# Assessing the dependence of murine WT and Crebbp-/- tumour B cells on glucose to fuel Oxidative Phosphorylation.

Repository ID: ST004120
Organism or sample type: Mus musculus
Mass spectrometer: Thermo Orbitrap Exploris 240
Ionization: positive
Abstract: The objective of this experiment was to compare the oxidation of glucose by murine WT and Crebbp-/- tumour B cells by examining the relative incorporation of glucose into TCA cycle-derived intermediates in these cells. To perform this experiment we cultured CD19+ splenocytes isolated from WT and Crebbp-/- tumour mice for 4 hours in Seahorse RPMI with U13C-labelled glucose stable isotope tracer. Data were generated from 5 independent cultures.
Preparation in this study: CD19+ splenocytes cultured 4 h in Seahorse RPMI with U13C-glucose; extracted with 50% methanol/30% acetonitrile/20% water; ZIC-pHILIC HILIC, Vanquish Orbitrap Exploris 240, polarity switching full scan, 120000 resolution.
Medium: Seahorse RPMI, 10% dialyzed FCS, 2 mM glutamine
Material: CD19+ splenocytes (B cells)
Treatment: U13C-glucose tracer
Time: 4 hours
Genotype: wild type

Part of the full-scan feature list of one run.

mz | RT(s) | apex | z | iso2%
212.105 | 249 | 9.7e4 | - | -
394.046 | 249 | 8.2e4 | - | -
146.083 | 249 | 4.1e4 | - | -
130.050 | 250 | 4.5e4 | - | -
285.185 | 250 | 4.0e4 | - | -
175.133 | 251 | 4.5e4 | - | -
76.076 | 252 | 7.7e4 | - | -
229.180 | 252 | 4.2e4 | - | -
103.087 | 253 | 8.9e5 | - | -
98.071 | 253 | 6.2e5 | - | -
124.087 | 253 | 2.3e5 | - | -
110.071 | 253 | 1.1e5 | - | -
122.071 | 253 | 1.0e5 | - | -
100.075 | 253 | 1.0e5 | - | -
262.165 | 253 | 9.7e4 | - | -
406.203 | 254 | 6.5e4 | - | -
257.175 | 255 | 4.0e4 | - | -
212.138 | 255 | 3.9e4 | - | -
186.124 | 256 | 3.2e5 | - | -
204.117 | 256 | 1.1e5 | - | -
194.085 | 257 | 7.4e5 | - | -
243.196 | 257 | 4.3e4 | - | -
348.202 | 257 | 4.0e4 | - | -
182.081 | 259 | 4.9e4 | - | -
90.055 | 259 | 4.1e4 | - | -
212.089 | 260 | 2.3e5 | - | -
213.101 | 260 | 9.3e4 | - | -
171.108 | 260 | 3.9e4 | - | -
215.094 | 261 | 1.0e5 | - | -
189.139 | 262 | 4.7e4 | - | -
186.124 | 263 | 3.6e5 | - | -
188.201 | 263 | 3.3e5 | 1 | -
204.115 | 263 | 1.9e5 | - | -
330.264 | 263 | 6.1e4 | - | -
267.174 | 263 | 5.9e4 | - | -
294.134 | 263 | 5.7e4 | - | -
550.709 | 263 | 5.2e4 | - | -
264.159 | 263 | 4.9e4 | - | -
212.052 | 263 | 4.8e4 | - | -
143.154 | 263 | 4.4e4 | - | -
496.421 | 263 | 4.1e4 | - | -
297.279 | 263 | 4.0e4 | - | -
217.107 | 263 | 3.9e4 | - | -
255.159 | 263 | 3.9e4 | - | -
257.211 | 263 | 3.9e4 | - | -
281.248 | 263 | 3.9e4 | - | -
212.138 | 264 | 4.2e4 | - | -
223.169 | 265 | 5.4e4 | - | -
421.174 | 265 | 3.9e4 | - | -
212.088 | 266 | 2.4e5 | - | -
215.094 | 266 | 1.0e5 | - | -
80.037 | 266 | 6.4e4 | - | -
253.216 | 266 | 4.9e4 | - | -
188.128 | 266 | 4.5e4 | - | -
309.181 | 266 | 4.2e4 | - | -
146.083 | 266 | 3.9e4 | - | -
194.118 | 267 | 9.6e5 | - | -
760.221 | 268 | 4.1e4 | - | -
478.171 | 269 | 4.8e4 | - | -
251.185 | 269 | 4.7e4 | - | -
168.123 | 269 | 4.3e4 | - | -
162.076 | 270 | 1.1e5 | - | -
204.163 | 270 | 6.6e4 | - | -
204.139 | 270 | 5.5e4 | - | -
145.050 | 270 | 5.2e4 | - | -
204.112 | 270 | 5.1e4 | - | -
324.144 | 270 | 5.0e4 | - | -
205.120 | 270 | 2.0e5 | - | -
85.029 | 270 | 8.4e4 | - | -
272.222 | 270 | 5.2e4 | - | -
179.162 | 271 | 4.9e4 | - | -
79.029 | 271 | 4.4e4 | - | -
179.005 | 271 | 4.4e4 | - | -
368.264 | 271 | 4.0e4 | - | -
167.118 | 271 | 3.9e4 | - | -
84.044 | 271 | 3.9e4 | - | -
182.084 | 272 | 7.3e4 | - | -
199.169 | 272 | 7.3e4 | - | -
338.342 | 272 | 5.1e4 | - | -
226.993 | 272 | 4.7e4 | - | -
189.087 | 272 | 4.1e4 | - | -
253.180 | 273 | 5.8e4 | - | -
515.988 | 273 | 4.7e4 | - | -
204.108 | 273 | 4.2e4 | - | -
85.076 | 274 | 9.8e4 | - | -
204.164 | 274 | 6.0e4 | - | -
832.240 | 274 | 5.8e4 | - | -
343.187 | 274 | 4.9e4 | - | -
405.191 | 274 | 4.0e4 | - | -
242.223 | 275 | 6.9e4 | - | -
204.136 | 275 | 6.6e4 | - | -
149.023 | 275 | 5.9e4 | - | -
204.084 | 275 | 4.7e4 | - | -
243.196 | 275 | 4.3e4 | - | -
340.123 | 275 | 4.1e4 | - | -
146.083 | 275 | 4.0e4 | - | -
204.131 | 276 | 1.6e5 | - | -
186.107 | 277 | 3.9e4 | - | -
128.107 | 278 | 3.9e4 | - | -
213.101 | 279 | 8.6e4 | - | -
